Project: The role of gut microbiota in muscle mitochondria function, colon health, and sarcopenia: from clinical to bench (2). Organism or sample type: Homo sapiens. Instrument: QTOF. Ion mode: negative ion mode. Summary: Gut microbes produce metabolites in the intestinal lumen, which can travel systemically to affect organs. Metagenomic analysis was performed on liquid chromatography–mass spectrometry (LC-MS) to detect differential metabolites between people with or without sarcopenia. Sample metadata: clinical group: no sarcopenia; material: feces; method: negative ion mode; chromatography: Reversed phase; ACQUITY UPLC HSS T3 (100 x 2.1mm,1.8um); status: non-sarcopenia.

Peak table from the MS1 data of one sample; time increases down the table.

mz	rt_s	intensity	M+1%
264.933	16	2.8e2	-
103.977	23	3.2e2	-
327.920	25	2.8e2	-
605.886	25	3.1e2	-
628.870	28	2.9e2	-
299.906	28	4.5e2	-
130.943	41	1.2e3	-
429.120	41	8.5e2	-
254.997	41	8.4e2	-
161.010	41	3.8e2	-
162.940	41	1.2e3	-
441.014	41	1.1e3	-
207.968	41	8.4e2	-
143.991	41	7.4e2	-
443.012	41	4.9e2	-
173.962	41	3.0e2	-
381.004	42	1.1e3	-
301.977	42	1.1e3	-
399.954	42	1.0e3	-
352.972	42	5.1e2	-
499.922	42	4.7e2	-
480.980	42	3.8e2	-
386.089	42	3.7e2	-
478.982	42	1.3e3	-
497.931	42	1.2e3	-
734.943	42	8.3e2	46
354.943	42	6.4e2	-
581.039	42	5.4e2	-
336.970	42	5.1e2	-
238.993	42	4.0e2	-
158.989	43	1.4e3	-
254.968	43	1.2e3	-
548.898	43	9.3e2	-
690.908	43	7.6e2	-
450.949	43	6.9e2	-
452.919	43	6.3e2	-
498.952	43	5.7e2	-
276.928	43	1.1e3	-
98.957	43	9.6e2	-
232.892	43	8.6e2	-
483.062	43	6.9e2	-
374.906	43	6.3e2	-
472.881	43	5.3e2	-
385.086	44	1.0e3	-
246.049	44	6.6e2	-
271.065	44	3.3e2	-
214.049	44	1.5e3	-
245.042	44	8.2e2	-
214.020	44	7.6e2	-
116.974	44	3.2e2	-
193.035	45	1.2e3	-
110.900	45	1.2e3	-
110.985	45	1.1e3	-
257.934	45	9.1e2	-
243.019	45	8.2e2	-
318.993	45	7.9e2	-
134.944	45	7.5e2	-
331.053	45	7.5e2	-
219.978	45	7.5e2	-
216.036	45	7.3e2	-
308.099	45	7.3e2	-
186.024	45	7.1e2	-
214.988	45	6.4e2	-
274.958	45	6.1e2	-
261.028	45	5.7e2	-
372.934	45	5.1e2	-
259.931	45	4.0e2	-
301.026	45	1.2e3	-
353.024	45	1.1e3	-
262.075	45	1.1e3	-
360.051	45	1.0e3	-
181.072	45	9.3e2	-
152.987	45	8.8e2	-
328.028	45	8.6e2	-
244.016	45	8.5e2	-
80.966	45	8.0e2	-
135.921	45	6.1e2	-
406.965	45	5.7e2	-
456.992	45	5.0e2	-
369.008	45	4.8e2	-
94.981	45	4.5e2	-
370.047	45	4.4e2	-
197.013	45	3.7e2	-
168.029	45	3.6e2	-
565.999	45	3.0e2	-
174.088	46	1.4e3	-
145.062	46	9.6e2	-
423.990	46	9.5e2	-
173.013	46	6.9e2	-
159.034	46	5.7e2	-
200.042	46	5.2e2	-
470.911	46	5.0e2	-
316.100	46	4.8e2	-
186.001	46	4.6e2	-
458.026	46	4.5e2	-
468.022	46	4.1e2	-
341.990	46	3.9e2	-
472.907	46	3.5e2	-
221.016	46	3.5e2	-
521.967	46	9.7e2	-
314.980	46	9.7e2	-
236.991	46	5.2e2	-
283.977	46	4.5e2	-
187.009	46	4.3e2	-
523.971	46	4.1e2	-
554.968	46	3.9e2	-
254.967	47	1.5e3	-
338.050	47	1.2e3	-
218.040	47	1.1e3	-
534.003	47	1.1e3	-
379.954	47	9.0e2	-
412.957	47	8.5e2	-
510.933	47	8.1e2	-
536.001	47	5.1e2	-
272.066	47	4.2e2	-
340.047	47	4.2e2	-
549.990	47	1.2e3	-
354.036	47	1.2e3	-
354.942	47	7.4e2	-
258.083	47	6.8e2	-
183.126	48	9.2e2	-
212.032	48	5.9e2	-
81.047	48	9.4e2	-
356.086	48	8.4e2	-
223.138	48	7.3e2	-
317.146	48	6.7e2	-
280.103	48	6.4e2	-
185.093	48	5.8e2	-
343.091	48	5.6e2	-
149.101	48	4.9e2	-
112.052	48	4.8e2	-
223.108	48	4.5e2	-
981.017	48	4.5e2	-
321.129	48	4.1e2	-
71.014	49	1.4e3	-
139.051	49	1.3e3	-
220.082	49	1.3e3	-
304.104	49	1.2e3	-
142.051	49	1.0e3	-
338.145	49	9.7e2	-
149.046	49	9.6e2	-
244.166	49	8.4e2	-
305.135	49	8.3e2	-
341.108	49	8.2e2	-
339.141	49	7.3e2	-
132.067	49	6.8e2	-
178.073	49	6.6e2	-
171.077	49	6.6e2	-
154.061	49	6.4e2	-
335.146	49	6.3e2	-
83.014	49	5.6e2	-
325.112	49	5.3e2	-
215.104	49	5.1e2	-
299.135	49	4.8e2	-
95.062	49	4.8e2	-
227.112	49	4.3e2	-
233.113	49	3.8e2	-
244.092	49	1.5e3	-
393.151	49	1.5e3	-
217.119	49	1.5e3	-
334.075	49	1.5e3	-
258.108	49	1.0e3	-
173.062	49	9.3e2	-
203.104	49	7.6e2	-
230.112	49	7.4e2	-
182.046	49	6.7e2	-
156.067	49	6.2e2	-
253.091	49	6.2e2	-
360.140	49	6.0e2	-
162.078	49	5.6e2	-
247.129	49	5.3e2	-
189.087	49	5.2e2	-
201.089	49	4.8e2	-
105.019	49	4.4e2	-
183.078	49	4.0e2	-
211.028	49	3.1e2	-
110.959	50	1.5e3	-
179.056	50	1.4e3	-
217.044	50	1.4e3	-
85.030	50	1.4e3	-
287.078	50	1.0e3	-
288.118	50	9.8e2	-
108.046	50	9.3e2	-
117.020	50	9.1e2	-
175.062	50	8.9e2	-
114.020	50	8.9e2	-
186.077	50	8.7e2	-
112.041	50	8.5e2	-
84.046	50	6.0e2	-
275.124	50	5.9e2	-
223.081	50	5.5e2	-
73.030	50	5.3e2	-
209.065	50	5.0e2	-
198.077	50	4.9e2	-
383.117	50	4.7e2	-
473.152	50	4.0e2	-
382.134	50	3.4e2	-
155.036	50	3.0e2	-
187.072	50	1.4e3	-
163.062	50	1.3e3	-
207.051	50	1.3e3	-
245.114	50	1.1e3	-
237.061	50	9.0e2	-
262.092	50	8.9e2	-
190.072	50	8.6e2	-
276.073	50	7.5e2	-
231.099	50	7.5e2	-
308.097	50	7.1e2	-
205.036	50	6.8e2	-
316.114	50	6.6e2	-
143.036	50	6.6e2	-
258.059	50	6.6e2	-
156.031	50	6.2e2	-
127.041	50	6.1e2	-
93.046	50	6.0e2	-
298.102	50	5.5e2	-
405.114	50	5.1e2	-
164.986	50	4.7e2	-
470.151	50	4.7e2	-
124.041	50	4.6e2	-
136.041	50	4.4e2	-
267.069	50	4.3e2	-
350.108	50	4.2e2	-
337.076	50	4.2e2	-
276.108	50	4.2e2	-
265.092	50	3.9e2	-
299.089	50	3.8e2	-
424.144	50	3.4e2	-
235.045	50	3.4e2	-
180.031	50	3.2e2	-
461.186	50	3.1e2	-
250.092	50	2.9e2	-
216.088	51	1.5e3	-
176.056	51	1.5e3	-
185.022	51	1.4e3	-
300.119	51	1.3e3	-
204.087	51	1.3e3	-
175.025	51	1.1e3	-
131.035	51	1.1e3	-
201.049	51	1.1e3	-
115.041	51	1.0e3	-
359.074	51	1.0e3	-
232.083	51	9.3e2	-
249.061	51	9.3e2	-
218.067	51	8.9e2	-
353.108	51	8.8e2	-
293.088	51	8.7e2	-
219.051	51	8.3e2	-
289.141	51	8.2e2	-
277.055	51	7.9e2	-
97.030	51	7.7e2	-
321.082	51	7.5e2	-
248.077	51	7.2e2	-
246.061	51	6.7e2	-
306.084	51	6.7e2	-
301.103	51	6.4e2	-
303.119	51	6.4e2	-
273.067	51	6.3e2	-
163.007	51	6.2e2	-
137.036	51	6.2e2	-
94.981	51	6.1e2	-
229.082	51	5.7e2	-
243.018	51	5.6e2	-
319.065	51	5.6e2	-
288.072	51	5.6e2	-
333.130	51	5.5e2	-
313.140	51	5.3e2	-
138.056	51	5.1e2	-
277.093	51	5.1e2	-
279.071	51	4.7e2	-
226.080	51	4.6e2	-
307.102	51	4.4e2	-
198.040	51	4.4e2	-
281.087	51	4.2e2	-
206.048	51	4.2e2	-
155.003	51	4.1e2	-
241.003	51	4.1e2	-
320.098	51	4.0e2	-
357.134	51	4.0e2	-
294.085	51	4.0e2	-
241.046	51	3.9e2	-
322.114	51	3.8e2	-
307.067	51	3.6e2	-
234.099	51	3.5e2	-
213.088	51	3.5e2	-
434.132	51	3.3e2	-
163.025	51	3.1e2	-
167.022	51	1.4e3	-
159.030	51	1.4e3	-
215.056	51	1.3e3	-
233.066	51	1.3e3	-
139.007	51	1.3e3	-
152.987	51	1.2e3	-
257.067	51	1.1e3	-
339.092	51	1.0e3	-
317.099	51	1.0e3	-
228.098	51	9.8e2	-
227.023	51	9.8e2	-
145.051	51	9.2e2	-
231.051	51	8.5e2	-
286.094	51	7.8e2	-
263.077	51	7.5e2	-
103.040	51	7.5e2	-
291.072	51	6.8e2	-
235.081	51	6.7e2	-
247.044	51	6.3e2	-
227.065	51	6.3e2	-
225.007	51	6.3e2	-
187.028	51	6.2e2	-
310.094	51	6.1e2	-
222.993	51	6.1e2	-
167.002	51	6.1e2	-
309.083	51	6.1e2	-
261.061	51	5.9e2	-
205.072	51	5.7e2	-
181.017	51	5.5e2	-
183.016	51	5.3e2	-
134.048	51	5.3e2	-
99.009	51	5.0e2	-
212.058	51	4.8e2	-
213.009	51	4.6e2	-
349.078	51	4.6e2	-
125.025	51	4.6e2	-
126.057	51	4.6e2	-
87.046	51	4.5e2	-
415.142	51	4.5e2	-
109.030	51	4.5e2	-
211.072	51	4.4e2	-
204.052	51	4.4e2	-
301.069	51	4.2e2	-
135.013	51	4.1e2	-
194.996	51	4.0e2	-
257.113	51	3.9e2	-
99.045	51	3.7e2	-
195.034	51	3.7e2	-
324.100	51	3.6e2	-
170.046	52	1.2e3	-
185.046	52	9.5e2	-
100.077	52	6.1e2	-
210.088	52	6.1e2	-
271.058	52	4.9e2	-
358.093	52	4.5e2	-
98.025	52	4.3e2	-
347.108	52	4.2e2	-
955.967	52	3.3e2	-
135.031	52	1.1e3	-
386.093	52	7.2e2	-
148.043	52	5.9e2	-
143.046	52	4.7e2	-
283.077	52	4.0e2	-
341.064	52	3.3e2	-
214.988	53	7.2e2	-
218.946	53	4.5e2	-
345.035	53	1.3e3	-
157.035	53	7.6e2	-
180.067	53	7.3e2	-
173.013	53	6.4e2	-
228.037	53	5.7e2	-
178.978	53	4.4e2	-
318.995	53	4.1e2	-
359.014	54	1.4e3	-
219.977	54	1.3e3	-
176.981	54	9.5e2	-
291.988	54	8.2e2	-
178.951	54	6.0e2	-
192.958	54	5.4e2	-
206.975	54	5.2e2	-
374.992	54	4.6e2	-
171.015	54	3.7e2	-
162.940	55	4.5e2	-
206.998	55	3.3e2	-
169.018	55	8.5e2	-
311.088	55	6.5e2	-
122.025	56	1.5e3	-
184.063	56	1.0e3	-
158.046	56	5.3e2	-
194.928	56	5.1e2	-
267.073	56	5.8e2	-
186.040	57	1.2e3	-
78.035	57	1.4e3	-
238.073	57	4.0e2	-
252.098	57	3.7e2	-
185.046	57	3.6e2	-
127.871	58	4.7e2	-
122.894	58	3.7e2	-
221.067	58	2.5e2	-
94.030	58	1.1e3	-
140.083	58	4.2e2	-
259.020	58	4.0e2	-
244.080	59	2.9e2	-
203.055	59	5.0e2	-
130.943	60	6.2e2	-
245.114	60	4.0e2	-
110.073	61	7.3e2	-
254.067	61	4.6e2	-
184.064	62	1.3e3	-
179.014	62	3.7e2	-
981.016	62	3.7e2	-
274.141	63	6.7e2	-
165.913	63	5.2e2	-
